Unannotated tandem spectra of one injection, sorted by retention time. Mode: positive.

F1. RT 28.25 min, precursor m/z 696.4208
Mz 183.913 Int 7
Mz 258.221 Int 6
Mz 263.172 Int 8
Mz 276.252 Int 7
Mz 338.223 Int 7
Mz 341.415 Int 17
Mz 356.283 Int 10
Mz 374.337 Int 10
Mz 412.248 Int 41
Mz 430.266 Int 100
Mz 490.575 Int 6
Mz 511.604 Int 7
Mz 547.527 Int 89
Mz 555.575 Int 10
Mz 570.329 Int 17
Mz 571.130 Int 6
Mz 573.722 Int 5
Mz 598.548 Int 93
Mz 599.571 Int 12
Mz 616.706 Int 11
Mz 635.294 Int 8
Mz 637.629 Int 9
Mz 653.644 Int 12
Mz 661.659 Int 6
Mz 677.855 Int 6
Mz 678.586 Int 20
Mz 679.599 Int 12
Mz 687.410 Int 6

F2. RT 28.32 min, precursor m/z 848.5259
Mz 184.012 Int 16
Mz 294.348 Int 10
Mz 297.068 Int 11
Mz 325.320 Int 5
Mz 339.219 Int 5
Mz 341.302 Int 16
Mz 392.346 Int 90
Mz 438.165 Int 6
Mz 448.181 Int 10
Mz 457.299 Int 20
Mz 466.307 Int 6
Mz 564.490 Int 6
Mz 571.577 Int 8
Mz 580.397 Int 8
Mz 663.692 Int 8
Mz 676.693 Int 39
Mz 688.585 Int 11
Mz 689.569 Int 9
Mz 704.588 Int 6
Mz 707.567 Int 30
Mz 730.700 Int 87
Mz 780.759 Int 15
Mz 798.722 Int 84
Mz 812.798 Int 30
Mz 814.804 Int 6
Mz 816.723 Int 39
Mz 829.655 Int 5
Mz 830.678 Int 100

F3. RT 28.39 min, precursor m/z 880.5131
Mz 109.101 Int 4
Mz 124.999 Int 4
Mz 129.054 Int 5
Mz 139.077 Int 3
Mz 155.010 Int 4
Mz 173.081 Int 21
Mz 184.073 Int 100
Mz 341.305 Int 23
Mz 378.400 Int 3
Mz 392.292 Int 6
Mz 392.839 Int 3
Mz 395.316 Int 6
Mz 439.340 Int 23
Mz 471.575 Int 3
Mz 501.362 Int 3
Mz 507.366 Int 17
Mz 603.577 Int 3
Mz 695.483 Int 4
Mz 697.501 Int 28
Mz 734.892 Int 4
Mz 739.516 Int 6
Mz 793.474 Int 11
Mz 821.498 Int 11
Mz 830.767 Int 5

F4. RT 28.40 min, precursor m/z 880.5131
Mz 341.385 Int 36
Mz 392.344 Int 47
Mz 439.472 Int 41
Mz 451.504 Int 7
Mz 485.520 Int 8
Mz 507.388 Int 20
Mz 564.532 Int 10
Mz 579.565 Int 10
Mz 580.629 Int 10
Mz 582.522 Int 8
Mz 606.906 Int 7
Mz 612.544 Int 10
Mz 618.499 Int 7
Mz 626.714 Int 7
Mz 648.563 Int 9
Mz 662.534 Int 11
Mz 668.672 Int 8
Mz 695.651 Int 10
Mz 702.569 Int 14
Mz 720.653 Int 11
Mz 730.744 Int 8
Mz 739.722 Int 32
Mz 793.676 Int 29
Mz 821.725 Int 56
Mz 837.583 Int 8
Mz 844.682 Int 34
Mz 848.663 Int 15
Mz 862.693 Int 100

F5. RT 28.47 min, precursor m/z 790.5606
Mz 184.024 Int 28
Mz 605.676 Int 100
Mz 649.597 Int 9
Mz 680.594 Int 3
Mz 690.690 Int 3
Mz 731.746 Int 6
Mz 747.735 Int 4
Mz 754.619 Int 7
Mz 772.693 Int 99
Mz 773.680 Int 4

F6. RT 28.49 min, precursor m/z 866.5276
Mz 341.394 Int 26
Mz 342.332 Int 18
Mz 343.399 Int 11
Mz 439.493 Int 12
Mz 533.489 Int 15
Mz 534.502 Int 26
Mz 535.496 Int 33
Mz 561.468 Int 12
Mz 565.620 Int 16
Mz 572.583 Int 16
Mz 573.517 Int 29
Mz 657.601 Int 13
Mz 658.581 Int 33
Mz 670.641 Int 18
Mz 676.599 Int 12
Mz 681.653 Int 41
Mz 683.656 Int 12
Mz 684.638 Int 12
Mz 688.623 Int 14
Mz 695.572 Int 10
Mz 696.586 Int 19
Mz 706.574 Int 27
Mz 707.565 Int 14
Mz 724.901 Int 11
Mz 725.687 Int 50
Mz 807.555 Int 58
Mz 834.734 Int 26
Mz 848.606 Int 100

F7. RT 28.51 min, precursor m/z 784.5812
Mz 183.989 Int 100
Mz 184.895 Int 3
Mz 502.300 Int 4
Mz 599.556 Int 29
Mz 601.608 Int 6
Mz 643.609 Int 7
Mz 685.115 Int 4
Mz 686.651 Int 5
Mz 725.512 Int 34
Mz 726.563 Int 5
Mz 752.568 Int 5
Mz 756.457 Int 4
Mz 766.637 Int 24
Mz 767.657 Int 10

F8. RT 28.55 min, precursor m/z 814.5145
Mz 184.010 Int 17
Mz 341.360 Int 5
Mz 390.363 Int 3
Mz 591.584 Int 5
Mz 629.767 Int 24
Mz 655.624 Int 12
Mz 673.645 Int 100
Mz 674.669 Int 9
Mz 714.725 Int 6
Mz 754.669 Int 7
Mz 755.657 Int 10
Mz 770.648 Int 5
Mz 771.670 Int 3
Mz 778.667 Int 10
Mz 795.734 Int 8
Mz 796.677 Int 72

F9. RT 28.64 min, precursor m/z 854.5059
Mz 184.073 Int 100
Mz 345.204 Int 7
Mz 443.254 Int 5
Mz 625.406 Int 30
Mz 643.416 Int 5
Mz 671.481 Int 7
Mz 677.472 Int 3
Mz 695.485 Int 16
Mz 705.377 Int 4
Mz 713.495 Int 29
Mz 723.383 Int 45
Mz 730.401 Int 3
Mz 731.504 Int 6
Mz 748.415 Int 10
Mz 766.424 Int 13
Mz 793.467 Int 5
Mz 795.478 Int 4
Mz 811.471 Int 19

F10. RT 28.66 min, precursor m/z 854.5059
Mz 184.063 Int 6
Mz 345.293 Int 8
Mz 391.264 Int 3
Mz 613.570 Int 5
Mz 669.661 Int 6
Mz 677.740 Int 3
Mz 693.465 Int 10
Mz 695.669 Int 10
Mz 713.686 Int 29
Mz 724.562 Int 4
Mz 730.618 Int 4
Mz 731.635 Int 14
Mz 746.431 Int 3
Mz 748.580 Int 23
Mz 766.614 Int 10
Mz 767.545 Int 3
Mz 775.639 Int 5
Mz 777.717 Int 5
Mz 793.086 Int 5
Mz 793.690 Int 13
Mz 794.682 Int 4
Mz 795.623 Int 40
Mz 800.670 Int 4
Mz 811.576 Int 100
Mz 818.663 Int 21
Mz 820.723 Int 8
Mz 822.510 Int 4
Mz 836.653 Int 85

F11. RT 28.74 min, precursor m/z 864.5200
Mz 341.412 Int 51
Mz 439.442 Int 32
Mz 447.534 Int 9
Mz 464.441 Int 9
Mz 479.490 Int 9
Mz 533.505 Int 97
Mz 545.517 Int 33
Mz 559.510 Int 16
Mz 563.525 Int 41
Mz 571.598 Int 64
Mz 577.537 Int 43
Mz 587.518 Int 8
Mz 656.532 Int 42
Mz 657.527 Int 11
Mz 668.631 Int 46
Mz 674.525 Int 26
Mz 675.556 Int 14
Mz 682.560 Int 16
Mz 686.583 Int 34
Mz 694.587 Int 27
Mz 700.583 Int 10
Mz 704.530 Int 35
Mz 705.657 Int 14
Mz 712.580 Int 10
Mz 718.645 Int 14
Mz 723.621 Int 83
Mz 828.644 Int 10
Mz 846.682 Int 100

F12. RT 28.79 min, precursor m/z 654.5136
Mz 311.335 Int 24
Mz 312.329 Int 31
Mz 638.544 Int 100

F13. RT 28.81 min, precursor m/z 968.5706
Mz 324.163 Int 19
Mz 457.512 Int 19
Mz 520.247 Int 31
Mz 617.036 Int 19
Mz 655.781 Int 20
Mz 692.339 Int 18
Mz 698.597 Int 29
Mz 709.577 Int 79
Mz 747.935 Int 17
Mz 796.566 Int 29
Mz 801.477 Int 17
Mz 852.590 Int 26
Mz 859.802 Int 19
Mz 865.973 Int 21
Mz 870.700 Int 19
Mz 878.581 Int 20
Mz 882.874 Int 20
Mz 883.671 Int 24
Mz 886.469 Int 20
Mz 907.009 Int 21
Mz 908.416 Int 58
Mz 911.481 Int 19
Mz 926.211 Int 25
Mz 932.681 Int 19
Mz 933.705 Int 23
Mz 936.936 Int 34
Mz 950.883 Int 100
Mz 952.285 Int 28

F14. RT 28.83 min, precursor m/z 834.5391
Mz 184.032 Int 14
Mz 341.399 Int 11
Mz 342.365 Int 7
Mz 481.561 Int 4
Mz 550.255 Int 5
Mz 573.511 Int 7
Mz 574.526 Int 11
Mz 575.576 Int 24
Mz 592.268 Int 6
Mz 593.503 Int 15
Mz 649.691 Int 10
Mz 657.675 Int 8
Mz 659.624 Int 6
Mz 675.562 Int 22
Mz 678.484 Int 4
Mz 693.602 Int 33
Mz 698.302 Int 8
Mz 711.596 Int 4
Mz 715.802 Int 6
Mz 716.637 Int 13
Mz 747.725 Int 10
Mz 775.636 Int 96
Mz 780.749 Int 6
Mz 782.623 Int 8
Mz 791.625 Int 16
Mz 798.617 Int 37
Mz 800.736 Int 31
Mz 816.633 Int 100

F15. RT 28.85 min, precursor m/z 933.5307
Mz 341.340 Int 45
Mz 351.236 Int 8
Mz 477.540 Int 11
Mz 583.565 Int 12
Mz 649.472 Int 9
Mz 655.664 Int 45
Mz 673.627 Int 100
Mz 680.818 Int 22
Mz 773.685 Int 14
Mz 792.134 Int 8
Mz 815.670 Int 13
Mz 818.362 Int 11
Mz 829.513 Int 17
Mz 845.550 Int 9
Mz 846.851 Int 10
Mz 873.683 Int 20
Mz 874.736 Int 12
Mz 875.811 Int 10
Mz 897.714 Int 42
Mz 898.818 Int 9
Mz 899.679 Int 11
Mz 900.857 Int 9
Mz 901.815 Int 10
Mz 906.158 Int 9
Mz 914.038 Int 9
Mz 915.098 Int 29
Mz 915.873 Int 59
Mz 917.126 Int 11

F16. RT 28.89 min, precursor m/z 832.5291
Mz 184.065 Int 7
Mz 233.038 Int 4
Mz 339.929 Int 3
Mz 341.316 Int 32
Mz 464.389 Int 6
Mz 573.517 Int 100
Mz 591.552 Int 42
Mz 637.614 Int 3
Mz 647.776 Int 4
Mz 655.602 Int 19
Mz 657.668 Int 11
Mz 673.600 Int 46
Mz 691.620 Int 61
Mz 696.567 Int 19
Mz 714.545 Int 20
Mz 732.661 Int 3
Mz 744.729 Int 12
Mz 773.647 Int 8
Mz 778.668 Int 4
Mz 780.595 Int 20
Mz 789.794 Int 3
Mz 796.616 Int 39
Mz 798.681 Int 81
Mz 814.613 Int 99

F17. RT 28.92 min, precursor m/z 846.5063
Mz 184.055 Int 14
Mz 341.390 Int 24
Mz 390.352 Int 17
Mz 392.438 Int 11
Mz 439.482 Int 8
Mz 545.535 Int 7
Mz 548.460 Int 5
Mz 580.294 Int 4
Mz 628.607 Int 5
Mz 660.620 Int 10
Mz 661.699 Int 27
Mz 668.684 Int 5
Mz 673.949 Int 4
Mz 674.563 Int 10
Mz 686.711 Int 8
Mz 687.787 Int 12
Mz 705.588 Int 68
Mz 706.683 Int 4
Mz 728.584 Int 19
Mz 778.765 Int 10
Mz 786.732 Int 9
Mz 787.693 Int 8
Mz 796.720 Int 26
Mz 810.676 Int 20
Mz 812.824 Int 8
Mz 814.680 Int 18
Mz 828.643 Int 100
Mz 829.547 Int 6

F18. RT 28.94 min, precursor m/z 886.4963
Mz 120.966 Int 7
Mz 164.008 Int 20
Mz 184.073 Int 100
Mz 341.305 Int 9
Mz 443.255 Int 14
Mz 461.324 Int 20
Mz 513.350 Int 11
Mz 527.371 Int 38
Mz 555.363 Int 32
Mz 559.299 Int 37
Mz 585.376 Int 87
Mz 599.390 Int 45
Mz 602.341 Int 22
Mz 603.387 Int 10
Mz 611.332 Int 10
Mz 617.402 Int 8
Mz 625.343 Int 12
Mz 653.342 Int 19
Mz 683.353 Int 61
Mz 690.376 Int 12
Mz 696.397 Int 7
Mz 697.367 Int 21
Mz 701.535 Int 9
Mz 703.489 Int 7
Mz 726.390 Int 27
Mz 745.521 Int 10
Mz 827.463 Int 9
Mz 843.493 Int 11

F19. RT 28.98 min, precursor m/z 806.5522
Mz 183.986 Int 100
Mz 412.288 Int 15
Mz 466.380 Int 6
Mz 534.526 Int 5
Mz 566.439 Int 9
Mz 621.602 Int 17
Mz 623.629 Int 11
Mz 634.624 Int 18
Mz 650.588 Int 28
Mz 656.547 Int 9
Mz 665.729 Int 9
Mz 683.595 Int 6
Mz 688.643 Int 23
Mz 689.633 Int 6
Mz 706.602 Int 36
Mz 708.727 Int 7
Mz 718.613 Int 7
Mz 745.491 Int 6
Mz 746.633 Int 9
Mz 747.649 Int 75
Mz 748.646 Int 12
Mz 756.674 Int 18
Mz 770.694 Int 8
Mz 771.614 Int 29
Mz 772.669 Int 70
Mz 774.716 Int 16
Mz 788.631 Int 84
Mz 789.706 Int 11

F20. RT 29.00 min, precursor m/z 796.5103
Mz 184.053 Int 12
Mz 333.237 Int 4
Mz 389.337 Int 11
Mz 390.327 Int 34
Mz 407.291 Int 40
Mz 433.366 Int 4
Mz 464.441 Int 4
Mz 530.453 Int 3
Mz 556.480 Int 5
Mz 573.622 Int 3
Mz 611.760 Int 10
Mz 637.703 Int 3
Mz 655.664 Int 39
Mz 673.711 Int 3
Mz 736.620 Int 4
Mz 737.638 Int 13
Mz 752.588 Int 4
Mz 753.639 Int 3
Mz 760.626 Int 18
Mz 778.647 Int 100
Mz 779.560 Int 7

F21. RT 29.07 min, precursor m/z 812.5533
Mz 183.995 Int 38
Mz 207.917 Int 4
Mz 553.711 Int 4
Mz 572.485 Int 6
Mz 605.669 Int 3
Mz 627.598 Int 30
Mz 629.779 Int 7
Mz 653.579 Int 10
Mz 671.606 Int 34
Mz 714.741 Int 4
Mz 724.714 Int 4
Mz 751.681 Int 3
Mz 752.822 Int 7
Mz 753.616 Int 95
Mz 754.644 Int 8
Mz 768.721 Int 6
Mz 769.578 Int 7
Mz 776.552 Int 15
Mz 793.738 Int 4
Mz 794.647 Int 100
Mz 795.639 Int 9

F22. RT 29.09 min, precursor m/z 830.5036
Mz 184.054 Int 16
Mz 339.312 Int 5
Mz 392.392 Int 8
Mz 439.373 Int 5
Mz 464.395 Int 4
Mz 548.388 Int 7
Mz 562.407 Int 4
Mz 590.477 Int 5
Mz 645.649 Int 7
Mz 653.573 Int 16
Mz 671.647 Int 20
Mz 674.514 Int 5
Mz 680.666 Int 5
Mz 689.597 Int 46
Mz 702.577 Int 5
Mz 724.723 Int 5
Mz 742.596 Int 18
Mz 769.592 Int 7
Mz 770.768 Int 7
Mz 771.650 Int 21
Mz 776.788 Int 4
Mz 778.754 Int 7
Mz 780.631 Int 4
Mz 794.625 Int 33
Mz 796.731 Int 14
Mz 798.734 Int 10
Mz 812.646 Int 100
Mz 813.580 Int 7

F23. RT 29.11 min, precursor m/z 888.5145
Mz 341.330 Int 13
Mz 425.417 Int 10
Mz 545.519 Int 8
Mz 599.511 Int 10
Mz 604.545 Int 15
Mz 625.560 Int 8
Mz 637.595 Int 7
Mz 643.707 Int 13
Mz 650.643 Int 9
Mz 655.585 Int 7
Mz 670.508 Int 6
Mz 692.432 Int 7
Mz 698.617 Int 7
Mz 703.723 Int 16
Mz 724.643 Int 7
Mz 729.621 Int 8
Mz 734.615 Int 12
Mz 742.647 Int 10
Mz 747.637 Int 29
Mz 748.543 Int 8
Mz 752.613 Int 9
Mz 770.706 Int 10
Mz 828.616 Int 10
Mz 829.649 Int 13
Mz 852.642 Int 12
Mz 854.590 Int 7
Mz 856.670 Int 7
Mz 870.638 Int 100

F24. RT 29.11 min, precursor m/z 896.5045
Mz 95.085 Int 7
Mz 99.044 Int 11
Mz 118.072 Int 5
Mz 155.009 Int 7
Mz 184.073 Int 100
Mz 211.892 Int 5
Mz 213.268 Int 5
Mz 246.793 Int 6
Mz 303.276 Int 5
Mz 310.309 Int 8
Mz 341.303 Int 18
Mz 387.328 Int 5
Mz 395.315 Int 16
Mz 402.834 Int 6
Mz 439.342 Int 82
Mz 446.960 Int 6
Mz 580.321 Int 6
Mz 625.404 Int 25
Mz 660.905 Int 5
Mz 713.501 Int 19
Mz 717.910 Int 5
Mz 730.428 Int 6
Mz 749.409 Int 10
Mz 851.926 Int 6

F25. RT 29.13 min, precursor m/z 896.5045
Mz 341.410 Int 24
Mz 439.440 Int 100
Mz 481.567 Int 5
Mz 485.508 Int 8
Mz 499.528 Int 6
Mz 505.584 Int 5
Mz 562.606 Int 11
Mz 580.441 Int 26
Mz 583.596 Int 7
Mz 637.742 Int 7
Mz 706.613 Int 5
Mz 711.822 Int 6
Mz 724.564 Int 9
Mz 755.603 Int 34
Mz 792.371 Int 4
Mz 796.877 Int 5
Mz 808.691 Int 6
Mz 819.727 Int 4
Mz 836.853 Int 7
Mz 837.719 Int 68
Mz 838.726 Int 8
Mz 842.742 Int 4
Mz 846.689 Int 10
Mz 853.810 Int 6
Mz 860.764 Int 10
Mz 864.748 Int 8
Mz 878.758 Int 54
Mz 896.505 Int 6

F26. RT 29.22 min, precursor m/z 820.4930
Mz 263.154 Int 4
Mz 266.334 Int 9
Mz 314.211 Int 3
Mz 342.154 Int 3
Mz 364.294 Int 100
Mz 453.399 Int 4
Mz 457.337 Int 5
Mz 518.570 Int 4
Mz 536.397 Int 10
Mz 550.426 Int 4
Mz 580.349 Int 6
Mz 582.523 Int 9
Mz 602.653 Int 4
Mz 635.749 Int 21
Mz 660.615 Int 3
Mz 679.701 Int 18
Mz 760.386 Int 3
Mz 761.729 Int 17
Mz 777.709 Int 9
Mz 784.729 Int 9
Mz 788.736 Int 3
Mz 801.793 Int 3
Mz 802.671 Int 78
Mz 803.530 Int 4

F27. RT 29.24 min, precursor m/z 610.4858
Mz 311.305 Int 51
Mz 592.919 Int 12
Mz 593.550 Int 100

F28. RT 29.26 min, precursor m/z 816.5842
Mz 184.028 Int 14
Mz 425.368 Int 3
Mz 631.710 Int 5
Mz 657.629 Int 5
Mz 675.634 Int 23
Mz 757.721 Int 5
Mz 780.606 Int 13
Mz 798.647 Int 100

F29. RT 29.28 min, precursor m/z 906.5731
Mz 184.041 Int 11
Mz 392.356 Int 19
Mz 408.326 Int 16
Mz 422.350 Int 11
Mz 622.619 Int 28
Mz 646.689 Int 11
Mz 668.742 Int 11
Mz 674.661 Int 46
Mz 688.697 Int 38
Mz 716.643 Int 54
Mz 717.621 Int 24
Mz 721.709 Int 14
Mz 724.797 Int 8
Mz 728.823 Int 11
Mz 742.774 Int 13
Mz 746.631 Int 95
Mz 754.711 Int 28
Mz 760.618 Int 32
Mz 790.730 Int 17
Mz 819.737 Int 18
Mz 846.637 Int 33
Mz 847.797 Int 14
Mz 848.758 Int 10
Mz 860.772 Int 10
Mz 870.662 Int 10
Mz 872.930 Int 16
Mz 874.829 Int 16
Mz 888.648 Int 100

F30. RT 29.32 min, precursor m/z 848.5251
Mz 163.075 Int 3
Mz 177.091 Int 3
Mz 184.073 Int 100
Mz 205.086 Int 3
Mz 248.128 Int 12
Mz 294.315 Int 11
Mz 297.132 Int 5
Mz 341.305 Int 8
Mz 392.292 Int 7

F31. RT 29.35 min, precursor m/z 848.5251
Mz 184.011 Int 12
Mz 341.322 Int 18
Mz 391.439 Int 9
Mz 392.362 Int 55
Mz 448.292 Int 28
Mz 466.317 Int 10
Mz 533.370 Int 8
Mz 563.626 Int 9
Mz 571.583 Int 13
Mz 580.305 Int 8
Mz 658.615 Int 12
Mz 663.776 Int 16
Mz 670.560 Int 8
Mz 676.552 Int 17
Mz 688.577 Int 74
Mz 689.535 Int 12
Mz 694.672 Int 13
Mz 702.540 Int 13
Mz 704.563 Int 8
Mz 707.588 Int 43
Mz 712.586 Int 8
Mz 730.665 Int 22
Mz 732.577 Int 12
Mz 798.709 Int 21
Mz 812.637 Int 22
Mz 814.701 Int 10
Mz 816.723 Int 14
Mz 830.586 Int 100

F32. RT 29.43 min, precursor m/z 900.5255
Mz 341.388 Int 11
Mz 425.411 Int 8
Mz 585.511 Int 14
Mz 616.248 Int 11
Mz 627.460 Int 6
Mz 639.600 Int 7
Mz 640.671 Int 31
Mz 688.580 Int 7
Mz 697.654 Int 15
Mz 715.713 Int 20
Mz 752.476 Int 7
Mz 754.611 Int 10
Mz 756.589 Int 7
Mz 759.687 Int 6
Mz 777.528 Int 6
Mz 780.922 Int 11
Mz 813.607 Int 8
Mz 815.648 Int 6
Mz 841.637 Int 16
Mz 842.634 Int 10
Mz 850.645 Int 11
Mz 854.694 Int 10
Mz 856.390 Int 7
Mz 857.596 Int 6
Mz 864.767 Int 16
Mz 866.545 Int 13
Mz 868.740 Int 10
Mz 882.534 Int 100

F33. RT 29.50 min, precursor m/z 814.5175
Mz 184.010 Int 11
Mz 341.374 Int 18
Mz 390.339 Int 7
Mz 439.412 Int 4
Mz 464.387 Int 6
Mz 482.413 Int 6
Mz 580.466 Int 4
Mz 629.700 Int 12
Mz 637.693 Int 3
Mz 655.617 Int 18
Mz 673.639 Int 100
Mz 753.556 Int 3
Mz 754.629 Int 7
Mz 755.646 Int 9
Mz 762.662 Int 4
Mz 770.686 Int 6
Mz 778.661 Int 21
Mz 780.632 Int 8
Mz 796.037 Int 9
Mz 796.653 Int 81

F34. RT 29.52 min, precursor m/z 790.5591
Mz 183.975 Int 18
Mz 605.660 Int 43
Mz 649.663 Int 4
Mz 650.659 Int 5
Mz 690.550 Int 8
Mz 754.689 Int 3
Mz 772.659 Int 100

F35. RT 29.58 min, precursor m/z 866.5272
Mz 341.389 Int 22
Mz 342.320 Int 22
Mz 439.444 Int 24
Mz 441.456 Int 13
Mz 481.498 Int 38
Mz 534.473 Int 21
Mz 535.435 Int 37
Mz 564.414 Int 15
Mz 565.397 Int 19
Mz 573.540 Int 27
Mz 578.598 Int 12
Mz 579.617 Int 27
Mz 604.425 Int 12
Mz 658.194 Int 12
Mz 670.588 Int 19
Mz 676.441 Int 13
Mz 681.588 Int 33
Mz 696.498 Int 20
Mz 706.578 Int 24
Mz 725.571 Int 61
Mz 779.650 Int 11
Mz 806.838 Int 12
Mz 807.673 Int 30
Mz 814.636 Int 14
Mz 830.700 Int 17
Mz 832.694 Int 22
Mz 834.574 Int 24
Mz 848.590 Int 100

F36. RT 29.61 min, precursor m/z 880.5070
Mz 341.310 Int 15
Mz 392.278 Int 100
Mz 439.437 Int 52
Mz 485.591 Int 9
Mz 507.496 Int 7
Mz 562.418 Int 9
Mz 564.433 Int 10
Mz 580.507 Int 16
Mz 582.748 Int 8
Mz 596.549 Int 20
Mz 612.632 Int 7
Mz 695.590 Int 18
Mz 697.839 Int 12
Mz 708.376 Int 10
Mz 714.626 Int 11
Mz 720.547 Int 10
Mz 739.702 Int 31
Mz 780.691 Int 8
Mz 793.605 Int 17
Mz 819.554 Int 13
Mz 820.730 Int 21
Mz 821.610 Int 96
Mz 837.635 Int 21
Mz 838.323 Int 8
Mz 844.656 Int 19
Mz 846.563 Int 7
Mz 848.667 Int 22
Mz 862.608 Int 87

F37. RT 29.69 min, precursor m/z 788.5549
Mz 183.999 Int 100
Mz 185.020 Int 4
Mz 364.326 Int 9
Mz 407.291 Int 5
Mz 603.722 Int 36
Mz 647.568 Int 11
Mz 688.606 Int 3
Mz 711.607 Int 7
Mz 729.633 Int 17
Mz 754.657 Int 9
Mz 756.609 Int 7
Mz 770.651 Int 85
Mz 771.616 Int 8

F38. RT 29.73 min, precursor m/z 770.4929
Mz 184.011 Int 34
Mz 199.121 Int 4
Mz 279.288 Int 4
Mz 297.306 Int 4
Mz 333.392 Int 8
Mz 364.306 Int 43
Mz 371.387 Int 5
Mz 389.416 Int 25
Mz 407.359 Int 76
Mz 451.237 Int 4
Mz 469.413 Int 14
Mz 487.346 Int 10
Mz 504.390 Int 5
Mz 530.381 Int 14
Mz 585.646 Int 14
Mz 611.679 Int 5
Mz 614.695 Int 6
Mz 628.849 Int 7
Mz 629.714 Int 87
Mz 685.635 Int 4
Mz 711.531 Int 9
Mz 726.946 Int 8
Mz 727.715 Int 10
Mz 734.620 Int 23
Mz 736.657 Int 5
Mz 738.732 Int 4
Mz 752.621 Int 100
Mz 753.676 Int 7

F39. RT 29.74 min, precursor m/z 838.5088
Mz 146.981 Int 3
Mz 184.073 Int 100
Mz 341.304 Int 7
Mz 654.611 Int 3
Mz 655.490 Int 45
Mz 655.622 Int 4
Mz 679.491 Int 8
Mz 697.500 Int 25
Mz 715.506 Int 3
Mz 777.474 Int 4
Mz 779.488 Int 7
Mz 795.481 Int 3

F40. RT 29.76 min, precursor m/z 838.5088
Mz 184.013 Int 9
Mz 341.351 Int 4
Mz 652.854 Int 5
Mz 653.664 Int 37
Mz 655.554 Int 10
Mz 661.610 Int 4
Mz 679.634 Int 14
Mz 697.598 Int 100
Mz 715.604 Int 7
Mz 777.637 Int 5
Mz 779.491 Int 75
Mz 780.509 Int 5
Mz 794.668 Int 3
Mz 795.640 Int 13
Mz 802.657 Int 21
Mz 806.680 Int 3
Mz 820.617 Int 81

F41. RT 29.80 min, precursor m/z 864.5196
Mz 310.329 Int 17
Mz 341.330 Int 100
Mz 395.347 Int 14
Mz 439.412 Int 84
Mz 453.457 Int 19
Mz 479.465 Int 27
Mz 515.561 Int 13
Mz 533.490 Int 90
Mz 545.470 Int 39
Mz 559.522 Int 30
Mz 563.495 Int 60
Mz 571.489 Int 64
Mz 577.592 Int 73
Mz 656.525 Int 40
Mz 668.523 Int 69
Mz 674.610 Int 25
Mz 675.613 Int 15
Mz 682.498 Int 26
Mz 686.552 Int 46
Mz 694.550 Int 26
Mz 700.622 Int 18
Mz 704.554 Int 53
Mz 705.629 Int 17
Mz 712.572 Int 12
Mz 718.507 Int 22
Mz 723.601 Int 73
Mz 804.642 Int 13
Mz 846.620 Int 98

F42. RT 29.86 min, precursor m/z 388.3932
Mz 189.206 Int 5
Mz 256.239 Int 4
Mz 288.330 Int 5
Mz 292.889 Int 6
Mz 328.277 Int 9
Mz 330.362 Int 7
Mz 348.272 Int 3
Mz 371.307 Int 100
Mz 380.272 Int 6

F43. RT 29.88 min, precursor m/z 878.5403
Mz 183.953 Int 19
Mz 439.233 Int 8
Mz 593.458 Int 6
Mz 594.445 Int 100
Mz 640.350 Int 47
Mz 666.539 Int 11
Mz 688.327 Int 11
Mz 693.728 Int 7
Mz 695.521 Int 6
Mz 712.494 Int 72
Mz 726.500 Int 12
Mz 734.445 Int 9
Mz 737.647 Int 12
Mz 755.731 Int 8
Mz 791.644 Int 7
Mz 801.641 Int 5
Mz 810.605 Int 5
Mz 817.716 Int 5
Mz 818.740 Int 8
Mz 819.631 Int 63
Mz 820.853 Int 6
Mz 828.547 Int 10
Mz 834.755 Int 9
Mz 835.523 Int 14
Mz 842.594 Int 12
Mz 846.692 Int 11
Mz 860.639 Int 55
Mz 861.634 Int 6

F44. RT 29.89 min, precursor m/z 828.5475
Mz 184.073 Int 100
Mz 305.209 Int 4
Mz 341.304 Int 5
Mz 557.379 Int 4
Mz 627.464 Int 6
Mz 645.478 Int 12
Mz 669.472 Int 7
Mz 681.371 Int 8
Mz 687.479 Int 6
Mz 740.450 Int 6
Mz 769.463 Int 16
Mz 828.538 Int 16

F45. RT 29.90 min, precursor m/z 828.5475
Mz 184.056 Int 9
Mz 627.699 Int 6
Mz 643.633 Int 6
Mz 645.766 Int 14
Mz 669.692 Int 8
Mz 687.586 Int 31
Mz 740.676 Int 5
Mz 751.660 Int 20
Mz 769.524 Int 100
Mz 778.635 Int 4
Mz 784.712 Int 3
Mz 785.668 Int 3
Mz 792.617 Int 10
Mz 796.791 Int 8
Mz 810.632 Int 52
Mz 811.705 Int 6

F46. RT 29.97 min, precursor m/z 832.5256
Mz 183.975 Int 20
Mz 341.383 Int 24
Mz 392.433 Int 7
Mz 493.453 Int 9
Mz 573.560 Int 34
Mz 591.508 Int 35
Mz 602.537 Int 6
Mz 647.609 Int 5
Mz 655.667 Int 17
Mz 657.686 Int 14
Mz 673.623 Int 46
Mz 676.628 Int 9
Mz 678.627 Int 12
Mz 691.704 Int 45
Mz 696.568 Int 12
Mz 714.583 Int 9
Mz 732.584 Int 13
Mz 744.764 Int 6
Mz 771.642 Int 5
Mz 773.623 Int 12
Mz 778.688 Int 7
Mz 780.608 Int 24
Mz 782.748 Int 5
Mz 796.655 Int 38
Mz 797.842 Int 16
Mz 798.670 Int 83
Mz 800.761 Int 10
Mz 814.621 Int 100

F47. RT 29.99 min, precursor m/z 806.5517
Mz 183.983 Int 94
Mz 412.203 Int 5
Mz 534.567 Int 6
Mz 566.627 Int 5
Mz 621.572 Int 9
Mz 623.599 Int 8
Mz 634.548 Int 15
Mz 650.517 Int 60
Mz 662.624 Int 4
Mz 665.722 Int 8
Mz 688.660 Int 10
Mz 706.572 Int 39
Mz 718.596 Int 10
Mz 738.816 Int 4
Mz 743.695 Int 5
Mz 745.620 Int 5
Mz 746.667 Int 6
Mz 747.667 Int 35
Mz 748.669 Int 4
Mz 756.649 Int 10
Mz 770.812 Int 9
Mz 771.758 Int 44
Mz 772.677 Int 89
Mz 773.602 Int 3
Mz 774.706 Int 8
Mz 788.673 Int 100
Mz 789.698 Int 3

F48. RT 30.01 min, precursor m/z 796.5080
Mz 184.081 Int 10
Mz 389.272 Int 10
Mz 390.408 Int 22
Mz 405.290 Int 10
Mz 407.278 Int 21
Mz 464.493 Int 4
Mz 611.619 Int 7
Mz 637.764 Int 11
Mz 655.746 Int 45
Mz 696.511 Int 4
Mz 737.635 Int 24
Mz 738.627 Int 3
Mz 746.658 Int 3
Mz 753.646 Int 4
Mz 760.635 Int 14
Mz 778.636 Int 100
Mz 779.619 Int 5

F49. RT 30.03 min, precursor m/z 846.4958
Mz 183.978 Int 23
Mz 341.376 Int 9
Mz 390.327 Int 48
Mz 392.342 Int 5
Mz 439.393 Int 6
Mz 479.422 Int 7
Mz 562.375 Int 8
Mz 580.317 Int 5
Mz 608.541 Int 7
Mz 620.551 Int 13
Mz 634.565 Int 6
Mz 661.738 Int 31
Mz 686.630 Int 4
Mz 687.661 Int 6
Mz 688.590 Int 9
Mz 696.627 Int 5
Mz 705.117 Int 7
Mz 705.747 Int 22
Mz 728.651 Int 8
Mz 778.783 Int 5
Mz 786.689 Int 11
Mz 787.599 Int 14
Mz 796.731 Int 10
Mz 803.722 Int 5
Mz 810.636 Int 14
Mz 812.731 Int 11
Mz 814.701 Int 12
Mz 828.637 Int 100

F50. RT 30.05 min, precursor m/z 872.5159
Mz 184.025 Int 6
Mz 392.346 Int 30
Mz 447.459 Int 5
Mz 456.328 Int 5
Mz 481.330 Int 16
Mz 599.504 Int 5
Mz 686.756 Int 5
Mz 687.776 Int 19
Mz 689.655 Int 8
Mz 700.682 Int 10
Mz 712.529 Int 5
Mz 713.750 Int 8
Mz 726.557 Int 8
Mz 728.651 Int 5
Mz 731.763 Int 20
Mz 736.600 Int 5
Mz 754.613 Int 14
Mz 784.689 Int 6
Mz 785.601 Int 6
Mz 812.646 Int 12
Mz 813.665 Int 12
Mz 822.762 Int 17
Mz 829.728 Int 10
Mz 836.870 Int 10
Mz 838.127 Int 6
Mz 838.741 Int 6
Mz 840.741 Int 13
Mz 854.701 Int 100

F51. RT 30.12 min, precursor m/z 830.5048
Mz 184.005 Int 27
Mz 310.346 Int 4
Mz 390.404 Int 6
Mz 392.347 Int 10
Mz 421.332 Int 5
Mz 439.323 Int 10
Mz 464.255 Int 6
Mz 480.497 Int 4
Mz 548.409 Int 4
Mz 590.543 Int 5
Mz 630.828 Int 4
Mz 634.483 Int 4
Mz 645.594 Int 10
Mz 650.520 Int 6
Mz 653.548 Int 16
Mz 655.750 Int 4
Mz 656.715 Int 4
Mz 658.597 Int 5
Mz 671.764 Int 13
Mz 680.628 Int 5
Mz 689.661 Int 37
Mz 702.547 Int 6
Mz 771.671 Int 22
Mz 780.773 Int 8
Mz 794.728 Int 27
Mz 796.723 Int 7
Mz 798.712 Int 11
Mz 812.675 Int 100

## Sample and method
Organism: Papio anubis
Acquired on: LTQ Orbitrap Velos (Thermo Scientific)
Material: fetal cardiac tissue
Dataset: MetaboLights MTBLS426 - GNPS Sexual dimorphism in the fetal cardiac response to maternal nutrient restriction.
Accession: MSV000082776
